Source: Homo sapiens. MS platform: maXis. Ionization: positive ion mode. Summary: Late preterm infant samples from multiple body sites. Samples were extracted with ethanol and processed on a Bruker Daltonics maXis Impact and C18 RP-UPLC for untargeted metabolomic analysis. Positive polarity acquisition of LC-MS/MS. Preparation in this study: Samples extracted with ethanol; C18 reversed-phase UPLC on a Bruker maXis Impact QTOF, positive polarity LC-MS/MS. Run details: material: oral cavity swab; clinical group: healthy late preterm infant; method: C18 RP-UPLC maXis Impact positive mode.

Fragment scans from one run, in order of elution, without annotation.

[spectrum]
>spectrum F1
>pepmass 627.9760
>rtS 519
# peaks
115.0776	18%
117.0928	100%
157.1261	21%
175.1354	66%
233.1786	31%
255.1589	17%
313.2006	30%
331.2133	29%
389.2580	56%
447.3001	65%
505.3391	49%
563.3813	44%
621.4263	40%
625.0435	28%

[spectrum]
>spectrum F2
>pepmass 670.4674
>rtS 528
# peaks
117.0919	5%
175.1362	2%
186.1268	1%
233.1779	2%
313.2004	1%
365.1385	1%
371.2397	1%
389.2564	2%
447.2964	2%
505.3376	2%
563.3814	2%
621.4324	2%
667.5221	2%
670.4665	100%

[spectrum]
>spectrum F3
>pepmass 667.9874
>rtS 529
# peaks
99.0806	20%
117.0925	100%
157.1052	29%
175.1348	59%
186.1274	23%
233.1781	38%
313.2026	18%
331.2119	20%
389.2542	32%
447.2987	37%
505.3426	31%
563.3861	28%
621.4239	30%
665.4302	18%

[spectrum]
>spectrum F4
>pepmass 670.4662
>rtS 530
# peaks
117.0928	4%
157.1076	1%
175.1350	3%
186.1286	1%
233.1780	2%
313.2034	1%
365.1444	1%
389.2524	2%
447.2984	3%
505.3421	3%
563.3863	2%
621.4279	2%
667.5198	1%
670.4669	100%

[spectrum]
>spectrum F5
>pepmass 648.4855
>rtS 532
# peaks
87.0463	50%
99.0820	35%
108.0877	62%
115.0778	35%
117.0924	94%
137.1089	24%
157.1261	37%
175.1352	42%
233.1797	21%
264.2726	44%
278.9926	62%
335.0562	18%
337.1086	100%
645.5018	21%

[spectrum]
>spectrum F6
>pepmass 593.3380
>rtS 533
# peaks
257.0317	9%
463.2029	5%
481.2137	7%
537.2776	30%
538.2900	7%
590.4122	19%
590.9149	9%
591.4014	12%
593.3381	100%

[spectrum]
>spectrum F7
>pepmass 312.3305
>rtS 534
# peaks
70.0706	4%
88.0775	14%
105.0351	16%
149.0616	44%
310.3149	8%
312.3304	100%

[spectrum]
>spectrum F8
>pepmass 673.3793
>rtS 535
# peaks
277.0734	1%
305.0717	3%
323.0772	2%
379.1402	2%
407.2139	3%
459.3265	1%
460.3316	2%
669.4617	3%
669.9601	33%
670.4650	100%
670.8943	3%
670.9667	68%
671.4695	26%
673.3769	3%

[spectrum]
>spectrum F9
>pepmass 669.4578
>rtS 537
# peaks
115.0771	11%
169.0160	3%
178.9983	3%
197.0098	7%
215.0227	4%
253.0737	2%
289.0952	2%
387.2426	3%
459.3282	2%
563.3912	2%
666.5062	2%
667.0816	2%
667.4333	2%
669.4562	100%

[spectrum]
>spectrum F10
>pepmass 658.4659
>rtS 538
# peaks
115.0769	100%
117.0932	10%
157.1265	12%
185.1190	17%
311.1855	25%
329.1974	14%
369.2297	10%
387.2368	31%
388.2450	12%
445.2776	16%
503.3244	12%
655.4439	50%
655.9446	30%
656.4531	17%

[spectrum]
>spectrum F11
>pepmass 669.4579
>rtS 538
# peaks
115.0769	4%
169.0163	7%
187.0240	3%
197.0080	10%
215.0217	5%
271.0852	4%
299.1481	3%
365.1395	4%
619.4048	3%
666.7464	3%
667.0915	5%
667.4167	3%
667.5199	4%
669.4577	100%

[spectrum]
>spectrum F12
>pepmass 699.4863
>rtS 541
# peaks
117.0921	4%
175.1349	4%
184.0754	5%
186.1254	3%
233.1797	2%
331.2155	1%
389.2560	3%
447.2970	3%
505.3409	3%
563.3852	2%
564.3841	1%
621.4257	2%
679.4752	2%
699.4871	100%

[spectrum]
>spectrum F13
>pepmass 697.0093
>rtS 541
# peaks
115.0769	24%
117.0931	100%
157.1044	37%
175.1348	75%
186.1261	45%
233.1766	45%
313.2025	24%
331.2109	23%
389.2547	58%
447.2970	57%
505.3428	40%
563.3850	36%
621.4227	29%
695.4810	27%

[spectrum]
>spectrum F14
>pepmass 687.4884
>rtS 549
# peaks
115.0765	100%
117.0925	25%
157.1257	14%
175.1350	17%
329.1976	17%
387.2403	21%
445.2860	29%
447.2913	15%
503.3206	16%
684.4626	55%
684.9686	34%
685.3223	14%
685.4712	18%
685.8242	20%

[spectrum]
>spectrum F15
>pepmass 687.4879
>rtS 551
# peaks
115.0767	18%
117.0948	5%
311.1848	4%
387.2365	5%
445.2828	6%
503.3272	3%
661.4604	6%
661.9617	5%
684.4610	100%
684.9648	75%
685.3303	10%
685.4641	36%
685.8304	5%
685.9650	10%

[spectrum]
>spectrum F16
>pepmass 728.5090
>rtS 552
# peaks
117.0923	5%
175.1350	4%
184.0758	6%
186.1248	2%
233.1772	3%
389.2555	3%
447.2964	4%
505.3385	3%
563.3795	2%
724.9780	7%
725.4991	6%
725.8408	6%
726.1715	4%
728.5081	100%

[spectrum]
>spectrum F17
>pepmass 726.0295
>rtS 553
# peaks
117.0928	60%
157.1069	25%
157.1224	26%
175.1351	43%
186.1249	32%
233.1770	33%
389.2564	44%
447.2976	41%
505.3382	36%
563.3839	29%
621.4241	30%
723.3999	32%
724.4031	26%
724.4765	100%

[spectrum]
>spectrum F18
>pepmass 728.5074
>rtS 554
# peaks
117.0926	4%
157.1059	2%
175.1355	3%
184.0761	2%
186.1266	2%
389.2549	3%
447.2974	4%
505.3391	4%
563.3810	4%
621.4250	2%
679.4669	3%
725.5006	3%
725.8403	2%
728.5072	100%

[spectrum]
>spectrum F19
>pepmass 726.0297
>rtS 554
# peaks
117.0926	100%
157.1047	38%
175.1346	90%
186.1274	67%
233.1767	53%
389.2547	69%
447.2990	82%
505.3418	72%
563.3816	56%
621.4258	67%
679.4676	38%
723.4016	92%
724.4017	44%
724.4799	64%

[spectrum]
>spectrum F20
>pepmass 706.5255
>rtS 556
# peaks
87.0463	28%
99.0821	22%
108.0875	44%
115.0770	29%
117.0926	59%
137.1094	13%
157.1248	34%
166.1313	11%
175.1349	47%
184.0751	100%
233.1776	26%
365.1392	21%
702.9676	11%
703.4691	12%

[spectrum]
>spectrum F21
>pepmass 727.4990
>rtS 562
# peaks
115.0770	7%
117.0930	7%
175.1343	4%
184.0746	8%
389.2528	7%
409.2753	5%
447.3010	5%
505.3490	4%
679.4687	5%
724.4042	9%
725.4099	7%
725.5070	41%
725.8408	58%
727.4996	100%

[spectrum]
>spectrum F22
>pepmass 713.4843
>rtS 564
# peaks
87.0466	6%
99.0826	2%
115.0768	6%
117.0913	7%
175.1340	4%
186.1237	3%
447.2968	5%
505.3396	3%
563.3803	3%
621.4228	5%
679.4700	3%
690.4824	3%
711.5428	3%
713.4830	100%

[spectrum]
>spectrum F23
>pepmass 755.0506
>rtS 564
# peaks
115.0762	16%
117.0916	43%
157.1061	21%
175.1350	37%
184.0753	100%
186.1251	22%
233.1768	31%
389.2545	25%
447.2971	32%
505.3380	26%
563.3860	25%
621.4261	23%
679.4658	25%
737.5073	20%

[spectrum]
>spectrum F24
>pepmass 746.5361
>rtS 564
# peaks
99.0820	23%
117.0922	100%
157.1044	27%
157.1247	38%
175.1364	87%
233.1781	60%
371.2424	23%
389.2542	60%
447.2983	74%
505.3397	56%
563.3838	55%
621.4210	41%
679.4630	31%
737.5125	28%

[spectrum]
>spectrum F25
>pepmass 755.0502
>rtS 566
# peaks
117.0926	100%
157.1046	35%
157.1227	30%
175.1351	71%
184.0752	72%
186.1260	46%
233.1772	41%
389.2543	60%
447.2974	82%
505.3401	77%
563.3818	56%
621.4247	49%
679.4692	52%
737.5097	29%

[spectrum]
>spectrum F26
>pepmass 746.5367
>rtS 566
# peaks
117.0924	100%
157.1067	37%
157.1225	40%
175.1349	88%
186.1261	29%
233.1768	45%
331.2129	33%
389.2536	67%
447.2962	79%
505.3401	68%
563.3825	54%
621.4238	49%
679.4666	40%
737.5097	32%

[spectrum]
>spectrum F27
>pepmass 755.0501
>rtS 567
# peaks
117.0923	100%
157.1060	41%
157.1219	34%
175.1349	77%
184.0749	48%
186.1266	51%
233.1773	52%
389.2536	72%
447.2963	85%
505.3401	95%
563.3815	70%
621.4251	61%
679.4670	56%
737.5135	42%

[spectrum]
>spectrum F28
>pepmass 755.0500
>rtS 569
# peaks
117.0928	97%
157.1056	45%
157.1226	36%
175.1348	88%
184.0754	45%
186.1261	45%
233.1770	53%
389.2541	93%
447.2972	100%
505.3396	94%
563.3817	76%
621.4259	65%
679.4680	60%
737.5115	44%

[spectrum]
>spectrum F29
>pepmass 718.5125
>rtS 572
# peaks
101.0602	52%
117.0924	100%
175.1357	65%
184.0762	67%
380.2501	62%
389.2542	83%
409.2692	53%
438.2928	77%
447.2989	87%
467.3102	72%
496.3323	54%
505.3454	51%
621.4232	56%
679.4662	73%

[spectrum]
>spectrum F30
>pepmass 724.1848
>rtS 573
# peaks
175.1339	62%
184.0761	34%
186.1244	35%
351.2270	32%
389.2531	34%
438.2929	38%
447.2978	46%
467.3184	46%
505.3457	40%
563.3788	34%
679.4697	35%
720.4911	79%
720.9933	100%
721.4933	81%

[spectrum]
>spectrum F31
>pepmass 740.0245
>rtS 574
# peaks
87.0459	100%
99.0818	35%
115.0761	38%
117.0925	61%
157.1221	40%
175.1339	45%
200.1226	54%
417.2466	23%
505.3449	23%
563.3838	27%
621.4240	26%
736.4946	28%
737.5045	48%
738.5220	33%

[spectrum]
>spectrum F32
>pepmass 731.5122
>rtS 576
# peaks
87.0453	70%
115.0753	15%
117.0940	19%
157.1241	19%
175.1334	18%
184.0752	100%
203.1285	15%
261.1794	12%
341.1965	12%
359.2072	15%
417.2482	28%
475.2913	24%
533.3370	19%
729.5387	11%

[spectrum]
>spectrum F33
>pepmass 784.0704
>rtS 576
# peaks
117.0928	46%
157.1059	20%
157.1235	17%
175.1344	44%
184.0745	100%
186.1247	22%
233.1765	22%
389.2542	27%
447.2963	33%
505.3379	37%
563.3802	28%
621.4261	23%
679.4662	27%
737.5113	14%

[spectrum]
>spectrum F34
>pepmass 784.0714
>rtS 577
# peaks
117.0924	73%
157.1065	21%
157.1233	30%
175.1343	66%
184.0752	100%
186.1251	34%
233.1766	41%
389.2534	47%
447.2968	66%
505.3380	56%
563.3807	55%
621.4241	54%
679.4670	38%
737.5077	28%

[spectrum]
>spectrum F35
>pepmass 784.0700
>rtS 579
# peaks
117.0922	91%
157.1057	33%
157.1226	39%
175.1343	84%
184.0750	68%
186.1266	63%
233.1771	56%
389.2532	70%
447.2973	100%
505.3383	86%
563.3821	84%
621.4247	76%
679.4680	62%
737.5070	49%

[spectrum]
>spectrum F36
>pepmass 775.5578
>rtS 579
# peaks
115.0764	32%
117.0923	100%
157.1057	32%
157.1238	41%
175.1340	81%
186.1256	32%
233.1769	45%
389.2540	63%
447.2953	80%
505.3377	69%
563.3806	52%
621.4244	55%
679.4657	47%
737.5101	32%

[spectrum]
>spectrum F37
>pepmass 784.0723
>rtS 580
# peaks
117.0924	92%
157.1054	49%
157.1228	48%
175.1345	82%
184.0750	45%
186.1265	55%
233.1760	44%
389.2539	87%
447.2968	100%
505.3380	94%
563.3806	85%
621.4247	74%
679.4666	63%
737.5094	61%

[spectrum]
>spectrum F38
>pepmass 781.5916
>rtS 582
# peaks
115.0765	45%
117.0925	96%
157.1053	45%
157.1237	39%
175.1348	70%
186.1262	56%
233.1767	56%
389.2549	72%
447.2961	100%
505.3385	94%
563.3818	79%
621.4239	75%
679.4666	61%
737.5104	50%

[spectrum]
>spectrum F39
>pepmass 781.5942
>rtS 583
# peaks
115.0761	55%
117.0921	95%
157.1049	43%
157.1229	44%
175.1340	79%
184.0752	43%
233.1761	45%
389.2533	85%
447.2961	100%
505.3388	79%
563.3810	86%
621.4241	70%
679.4670	66%
737.5110	59%

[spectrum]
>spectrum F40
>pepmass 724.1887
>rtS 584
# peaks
117.0921	100%
175.1336	61%
186.1268	73%
233.1768	73%
389.2523	94%
409.2734	67%
438.2901	76%
447.2938	57%
467.3134	67%
496.3347	76%
505.3409	53%
563.3839	84%
679.4727	54%
722.3351	99%

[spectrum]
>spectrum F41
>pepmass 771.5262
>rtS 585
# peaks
87.0465	8%
99.0817	9%
115.0766	19%
117.0927	23%
157.1235	11%
175.1337	12%
389.2542	11%
447.2960	15%
505.3390	11%
563.3801	12%
621.4237	9%
679.4656	8%
737.5081	8%
771.5253	100%

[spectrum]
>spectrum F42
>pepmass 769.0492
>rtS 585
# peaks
87.0459	100%
108.0867	27%
115.0766	65%
117.0921	87%
157.1239	53%
175.1344	79%
184.0758	37%
200.1233	39%
233.1789	39%
417.2481	33%
475.2932	31%
505.3371	27%
621.4285	29%
679.4666	35%

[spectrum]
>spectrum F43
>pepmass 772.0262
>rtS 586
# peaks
87.0456	8%
115.0764	7%
117.0925	7%
157.1211	4%
175.1347	4%
387.2345	3%
389.2550	5%
447.2954	5%
505.3392	5%
563.3795	4%
621.4196	4%
679.4610	5%
770.5151	6%
772.0283	100%

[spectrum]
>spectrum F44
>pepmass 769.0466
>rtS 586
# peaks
87.0457	100%
99.0811	35%
115.0779	28%
117.0928	56%
157.1235	67%
175.1358	52%
200.1225	47%
203.1278	32%
417.2466	44%
505.3382	29%
533.3318	28%
563.3802	36%
679.4701	40%
749.0287	28%

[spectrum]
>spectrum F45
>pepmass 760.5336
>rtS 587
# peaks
87.0454	28%
99.0801	8%
115.0757	11%
117.0923	14%
157.1235	13%
184.0744	100%
185.0809	8%
203.1277	7%
233.1764	8%
341.1950	8%
417.2509	15%
475.2919	8%
533.3295	7%
591.3715	7%

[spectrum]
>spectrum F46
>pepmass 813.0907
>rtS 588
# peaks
117.0929	10%
157.1227	5%
175.1344	9%
184.0748	100%
185.0780	4%
186.1264	5%
389.2549	7%
447.2950	9%
505.3409	7%
563.3800	7%
621.4250	6%
679.4654	5%
737.5099	5%
795.5499	5%

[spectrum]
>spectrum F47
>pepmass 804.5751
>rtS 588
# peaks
117.0922	100%
157.1074	33%
157.1228	53%
175.1342	72%
184.0742	64%
186.1252	38%
233.1758	38%
389.2548	43%
447.2969	66%
505.3375	67%
563.3793	49%
621.4246	42%
679.4644	38%
802.8934	51%

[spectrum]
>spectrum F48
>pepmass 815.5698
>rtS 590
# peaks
117.0925	5%
157.1055	3%
175.1347	3%
184.0749	17%
186.1251	3%
389.2524	4%
447.2966	5%
505.3387	5%
563.3808	5%
621.4224	5%
679.4648	4%
737.5107	3%
795.5486	2%
815.5699	100%

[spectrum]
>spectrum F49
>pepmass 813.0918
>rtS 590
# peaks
117.0919	40%
157.1052	17%
157.1230	18%
175.1339	30%
184.0750	100%
186.1252	21%
233.1767	17%
389.2538	28%
447.2962	35%
505.3389	36%
563.3818	32%
621.4240	33%
679.4642	26%
737.5070	21%

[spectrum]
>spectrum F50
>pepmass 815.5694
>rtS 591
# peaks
117.0921	4%
157.1050	2%
175.1343	3%
184.0748	10%
186.1259	3%
389.2538	4%
447.2966	6%
505.3384	5%
563.3815	5%
621.4224	5%
679.4670	5%
737.5102	4%
795.5511	2%
815.5702	100%

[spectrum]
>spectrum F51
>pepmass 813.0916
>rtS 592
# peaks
117.0920	68%
157.1053	33%
157.1226	33%
175.1345	64%
184.0747	100%
186.1252	48%
233.1770	40%
389.2532	55%
447.2959	80%
505.3376	67%
563.3809	72%
621.4230	71%
679.4637	53%
737.5084	45%

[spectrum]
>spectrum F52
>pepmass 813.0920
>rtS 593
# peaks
117.0923	98%
157.1231	47%
175.1343	75%
184.0746	89%
186.1253	51%
233.1765	48%
389.2533	80%
447.2949	100%
505.3383	97%
563.3806	88%
621.4232	88%
679.4653	81%
737.5099	62%
795.5505	46%

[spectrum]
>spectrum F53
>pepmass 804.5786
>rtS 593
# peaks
115.0767	35%
117.0923	100%
157.1053	30%
157.1228	42%
175.1347	83%
186.1254	33%
233.1767	44%
389.2542	64%
447.2963	80%
505.3392	72%
563.3820	60%
621.4246	56%
679.4664	46%
737.5104	40%

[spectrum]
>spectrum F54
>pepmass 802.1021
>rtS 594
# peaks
115.0766	43%
117.0921	100%
157.1057	35%
157.1230	38%
175.1346	84%
233.1764	47%
389.2544	68%
447.2957	87%
505.3380	74%
563.3812	62%
621.4225	64%
679.4655	51%
737.5083	47%
800.5462	41%

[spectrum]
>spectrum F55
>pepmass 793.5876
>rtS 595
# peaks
87.0451	40%
99.0811	28%
101.0973	11%
108.0870	67%
115.0766	49%
117.0925	100%
137.1077	28%
157.1236	41%
166.1296	19%
175.1344	82%
233.1759	40%
291.2186	12%
309.2293	8%
367.2740	11%

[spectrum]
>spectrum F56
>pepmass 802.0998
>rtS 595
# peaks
115.0767	54%
117.0920	95%
157.1238	38%
175.1341	85%
186.1254	34%
233.1760	38%
389.2538	64%
447.2969	86%
505.3381	69%
563.3810	54%
621.4232	56%
679.4655	46%
737.5102	43%
800.5467	100%

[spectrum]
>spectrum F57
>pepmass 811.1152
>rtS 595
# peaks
117.0921	91%
157.1047	50%
175.1347	88%
184.0747	62%
186.1259	58%
233.1762	42%
389.2543	79%
447.2960	100%
505.3380	91%
563.3810	90%
621.4221	76%
679.4669	70%
737.5095	67%
795.5508	40%

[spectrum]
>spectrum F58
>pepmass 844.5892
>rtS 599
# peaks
117.0916	6%
157.1068	3%
175.1346	5%
186.1275	4%
233.1758	3%
389.2525	4%
447.2981	5%
505.3387	6%
563.3831	5%
621.4217	6%
679.4619	5%
737.5053	4%
795.5453	3%
844.5901	100%

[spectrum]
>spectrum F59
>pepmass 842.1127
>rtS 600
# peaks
117.0919	100%
157.1043	50%
157.1230	50%
175.1342	84%
186.1256	41%
233.1754	54%
389.2540	70%
447.2942	67%
505.3386	67%
563.3789	82%
621.4226	79%
679.4623	56%
737.5073	48%
795.5475	43%

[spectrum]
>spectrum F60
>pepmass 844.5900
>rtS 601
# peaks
117.0920	6%
157.1060	3%
157.1236	2%
175.1337	4%
186.1249	5%
389.2525	5%
447.2961	7%
505.3373	7%
563.3790	6%
621.4222	6%
679.4645	5%
737.5054	4%
795.5523	4%
844.5906	100%

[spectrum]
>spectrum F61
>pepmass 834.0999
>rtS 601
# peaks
99.0821	30%
115.0757	33%
117.0923	100%
157.1234	40%
175.1342	76%
233.1762	43%
389.2520	43%
447.2961	67%
505.3376	61%
563.3810	50%
621.4220	51%
679.4666	44%
737.5078	38%
795.5502	31%

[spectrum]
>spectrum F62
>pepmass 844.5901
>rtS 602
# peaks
117.0923	5%
157.1051	3%
157.1228	3%
175.1339	4%
186.1255	4%
389.2534	5%
447.2950	6%
505.3376	7%
563.3798	6%
621.4239	7%
679.4659	6%
737.5081	5%
795.5508	3%
844.5907	100%

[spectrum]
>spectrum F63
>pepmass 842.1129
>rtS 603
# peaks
117.0920	90%
157.1045	41%
157.1236	52%
175.1343	84%
186.1250	71%
233.1763	53%
389.2526	70%
447.2959	100%
505.3377	90%
563.3800	85%
621.4221	92%
679.4648	76%
737.5096	67%
795.5499	48%

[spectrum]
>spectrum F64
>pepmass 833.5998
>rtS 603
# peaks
115.0768	45%
117.0919	98%
157.1053	45%
157.1224	52%
175.1343	100%
186.1255	37%
233.1766	61%
389.2525	58%
447.2956	72%
505.3390	70%
563.3795	62%
621.4238	55%
679.4649	58%
737.5086	56%

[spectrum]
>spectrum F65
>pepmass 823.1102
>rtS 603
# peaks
87.0443	23%
99.0821	30%
101.0976	10%
108.0868	58%
115.0763	51%
117.0921	100%
137.1074	26%
157.1240	43%
166.1299	22%
175.1345	83%
176.1380	11%
233.1761	37%
291.2190	12%
367.2727	13%

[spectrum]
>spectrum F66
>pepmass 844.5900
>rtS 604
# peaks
117.0920	5%
157.1057	3%
157.1215	2%
175.1342	4%
186.1254	3%
389.2534	5%
447.2955	6%
505.3379	6%
563.3795	6%
621.4219	6%
679.4664	5%
737.5078	4%
795.5510	3%
844.5902	100%

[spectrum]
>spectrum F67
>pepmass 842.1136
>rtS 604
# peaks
117.0922	83%
157.1057	44%
157.1226	50%
175.1341	88%
186.1254	60%
233.1761	51%
389.2539	71%
447.2957	90%
505.3374	100%
563.3800	94%
621.4224	93%
679.4650	92%
737.5062	73%
795.5508	50%

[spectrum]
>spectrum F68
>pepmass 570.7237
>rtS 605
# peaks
155.0794	4%
174.0737	9%
175.0715	5%
203.0903	5%
232.1152	4%
247.0452	4%
249.0637	6%
365.1495	4%
389.2534	4%
423.1943	4%
447.2952	7%
505.3388	5%
563.3773	5%
570.7234	100%

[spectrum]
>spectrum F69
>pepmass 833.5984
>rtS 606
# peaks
115.0768	51%
117.0921	100%
157.1232	47%
175.1345	88%
186.1254	34%
233.1761	47%
389.2533	60%
447.2954	74%
505.3380	71%
563.3807	65%
621.4232	59%
679.4642	57%
737.5069	44%
830.0695	33%

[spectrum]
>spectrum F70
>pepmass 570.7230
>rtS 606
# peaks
155.0800	5%
174.0740	13%
203.0937	6%
209.0325	5%
232.1147	7%
247.0481	6%
249.0639	8%
305.0932	4%
307.1069	5%
365.1516	4%
447.2968	5%
505.3350	6%
563.3813	6%
570.7239	100%

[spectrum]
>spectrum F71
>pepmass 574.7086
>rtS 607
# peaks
174.0731	35%
203.0932	22%
209.0316	23%
232.1149	22%
247.0485	26%
249.0629	36%
307.1039	20%
365.1452	18%
447.2968	17%
505.3383	17%
563.3796	26%
571.0555	16%
571.3909	100%
571.7237	47%

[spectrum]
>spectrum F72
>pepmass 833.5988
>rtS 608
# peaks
115.0766	42%
117.0923	100%
157.1228	42%
175.1339	89%
233.1758	50%
389.2536	57%
447.2959	73%
505.3378	69%
563.3785	63%
621.4224	66%
679.4653	56%
737.5066	39%
830.0685	79%
830.5704	46%

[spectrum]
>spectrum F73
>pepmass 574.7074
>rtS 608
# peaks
174.0736	48%
203.0940	24%
209.0332	24%
249.0635	36%
261.1356	22%
307.1097	20%
423.1909	23%
447.2940	20%
505.3410	21%
563.3831	24%
571.0568	24%
571.3931	100%
571.7249	54%
572.0593	27%

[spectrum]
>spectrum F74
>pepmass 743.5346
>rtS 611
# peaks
117.0921	78%
175.1344	71%
389.2538	81%
409.2707	78%
438.2917	84%
447.2942	100%
467.3134	65%
496.3357	51%
525.3562	75%
554.3727	56%
563.3789	53%
621.4230	81%
679.4695	70%
737.5034	54%

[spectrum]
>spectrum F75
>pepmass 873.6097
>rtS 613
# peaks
117.0918	8%
157.1228	4%
175.1348	4%
186.1250	4%
233.1742	3%
389.2533	6%
447.2950	7%
505.3371	9%
563.3814	6%
621.4250	7%
622.4290	3%
679.4658	6%
737.5067	6%
873.6105	100%

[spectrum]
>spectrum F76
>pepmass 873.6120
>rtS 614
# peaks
117.0921	6%
157.1054	3%
157.1229	3%
175.1336	4%
186.1257	5%
389.2528	5%
447.2959	7%
505.3387	7%
563.3802	8%
621.4245	7%
679.4645	6%
737.5078	6%
795.5488	5%
873.6111	100%

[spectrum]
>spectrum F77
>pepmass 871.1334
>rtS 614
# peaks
117.0918	100%
157.1042	45%
157.1236	65%
175.1337	92%
186.1257	73%
233.1767	63%
389.2535	58%
447.2958	88%
505.3386	86%
563.3814	88%
621.4235	85%
679.4669	84%
737.5065	67%
795.5494	50%

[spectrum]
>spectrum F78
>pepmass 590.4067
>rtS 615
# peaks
117.0920	5%
174.0721	4%
203.0929	4%
209.0318	3%
232.1155	4%
249.0658	4%
307.1082	4%
389.2515	6%
447.2939	7%
467.3144	3%
481.2348	3%
505.3372	7%
563.3814	6%
590.4050	100%

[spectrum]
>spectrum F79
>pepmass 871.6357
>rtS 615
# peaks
99.0817	40%
117.0920	100%
157.1234	52%
175.1342	76%
186.1260	45%
233.1759	45%
389.2525	66%
447.2964	77%
505.3385	88%
563.3788	94%
621.4227	84%
679.4648	77%
737.5066	71%
795.5530	52%

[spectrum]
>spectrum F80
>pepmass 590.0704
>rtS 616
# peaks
117.0915	3%
174.0732	6%
203.0949	5%
232.1156	4%
249.0650	5%
313.2007	3%
380.2469	3%
389.2576	5%
409.2748	2%
447.2971	6%
505.3361	5%
563.3793	7%
564.3857	2%
590.0710	100%

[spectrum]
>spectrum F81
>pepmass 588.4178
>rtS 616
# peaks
117.0922	46%
155.0785	54%
174.0739	79%
175.1348	40%
203.0947	46%
232.1128	63%
389.2534	81%
409.2696	58%
447.2942	100%
467.3122	44%
496.3367	39%
505.3364	49%
558.0195	45%
563.3763	43%

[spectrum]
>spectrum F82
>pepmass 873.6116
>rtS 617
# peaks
117.0919	5%
157.1053	3%
175.1341	4%
186.1255	4%
389.2541	5%
447.2965	6%
505.3377	7%
563.3802	7%
621.4230	7%
679.4670	6%
737.5082	6%
795.5503	5%
853.5925	3%
873.6115	100%

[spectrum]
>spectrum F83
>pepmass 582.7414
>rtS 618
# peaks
117.0919	50%
175.1335	31%
186.1250	30%
233.1751	27%
313.2000	33%
380.2509	44%
389.2531	80%
409.2707	56%
438.2918	58%
447.2957	100%
467.3107	39%
496.3330	28%
505.3389	55%
563.3767	46%

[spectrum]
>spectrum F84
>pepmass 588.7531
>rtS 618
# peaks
117.0919	42%
174.0731	100%
203.0944	65%
204.0932	35%
232.1153	73%
249.0653	33%
313.1991	41%
389.2519	86%
409.2701	39%
447.2937	93%
467.3095	44%
505.3375	68%
539.2750	33%
563.3794	72%

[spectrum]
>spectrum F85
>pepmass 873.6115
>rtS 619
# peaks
117.0919	6%
157.1050	4%
175.1347	5%
186.1253	4%
389.2526	5%
447.2948	7%
505.3377	8%
563.3805	7%
621.4217	7%
679.4643	7%
737.5059	6%
795.5495	4%
853.5911	3%
873.6110	100%

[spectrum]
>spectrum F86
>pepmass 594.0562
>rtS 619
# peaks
174.0728	24%
203.0935	16%
209.0325	15%
232.1143	13%
249.0629	21%
307.1049	16%
365.1481	13%
481.2326	13%
539.2765	15%
563.3809	13%
590.4062	36%
590.7400	100%
591.0727	59%
591.4111	14%

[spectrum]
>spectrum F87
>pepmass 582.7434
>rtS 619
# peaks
117.0921	62%
175.1349	49%
313.2014	46%
371.2396	28%
380.2473	50%
389.2520	100%
409.2701	57%
438.2924	64%
438.7913	29%
447.2938	83%
467.3135	45%
505.3380	73%
506.3383	27%
563.3813	41%

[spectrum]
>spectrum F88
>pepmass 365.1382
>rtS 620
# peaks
243.1024	6%
365.1378	100%

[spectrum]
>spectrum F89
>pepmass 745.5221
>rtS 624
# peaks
117.0917	11%
380.2489	10%
389.2529	13%
409.2699	16%
438.2927	17%
447.2950	11%
467.3124	16%
496.3340	16%
505.3345	11%
525.3561	15%
563.3773	9%
621.4215	10%
737.5098	14%
745.5202	100%

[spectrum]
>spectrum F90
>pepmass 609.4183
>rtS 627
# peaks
117.0914	4%
174.0729	4%
175.1346	3%
203.0941	5%
232.1150	4%
249.0647	4%
331.2112	3%
389.2531	7%
409.2721	3%
438.2950	3%
447.2941	8%
505.3332	7%
563.3798	6%
609.4171	100%

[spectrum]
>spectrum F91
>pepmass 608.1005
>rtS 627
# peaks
117.0920	67%
155.0794	36%
175.1346	43%
203.0963	40%
232.1140	39%
313.2021	46%
380.2500	58%
389.2515	56%
409.2683	53%
438.2917	39%
447.2951	100%
467.3113	37%
505.3373	93%
563.3814	65%
